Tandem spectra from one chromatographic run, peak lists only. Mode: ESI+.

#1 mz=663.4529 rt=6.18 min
**tall** 551.327 495.265 439.203 383.140
**medium** 327.078 57.070
**short** 607.391

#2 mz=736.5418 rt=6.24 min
**tall** 74.097
**medium** 551.327 495.265 439.203 57.071
**short** 607.391 383.140

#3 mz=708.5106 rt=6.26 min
**tall** 551.329 495.265 439.203 383.140
**medium** 607.391 327.077 57.070
**short** 663.451 55.028

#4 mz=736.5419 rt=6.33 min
**tall** 74.097
**medium** 495.266 57.070
**short** 607.391 551.327 439.203 383.139

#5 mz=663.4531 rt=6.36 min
**tall** 551.328 495.265 439.203 383.140 327.078
**medium** 607.384 57.070
**short** 663.449 378.393 303.331

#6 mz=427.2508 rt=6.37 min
**tall** 427.251 229.001 214.986 213.006
**medium** 297.064 281.069 265.074 247.012 232.996 197.011

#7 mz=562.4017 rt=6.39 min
**tall** 74.097
**medium** 223.211 223.189 57.070
**short** 206.897 191.181 185.775 116.879

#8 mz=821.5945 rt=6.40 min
**tall** 821.596
**medium** 715.308 303.336
**short** 426.241 346.838 149.960

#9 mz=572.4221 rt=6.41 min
**tall** 74.097
**medium** 499.333 443.270 387.209 57.071
**short** 331.144

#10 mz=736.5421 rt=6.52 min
**tall** 74.097
**medium** 495.266 223.190 57.070
**short** 551.320 439.206 328.015 200.032 63.975 62.027

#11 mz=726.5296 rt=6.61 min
**tall** 119.086 74.097
**medium** 223.203 119.077 57.071
**short** 223.181 70.947

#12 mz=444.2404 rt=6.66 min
**tall** 74.097
**medium** 220.671 219.522
**short** 340.144 220.691 219.490 177.637 130.573

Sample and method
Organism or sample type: Pseudomonas donghuensis
Mass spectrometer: Q Exactive HF
Study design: Non-targeted metabolomics compares Pseudomonas donghuensis SVBP6 wild type with a mutant strain, sampled at different growth phases, to find a fungistatic metabolite. Medium-only controls and blanks are included.
This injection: strain: SVBP6
Study: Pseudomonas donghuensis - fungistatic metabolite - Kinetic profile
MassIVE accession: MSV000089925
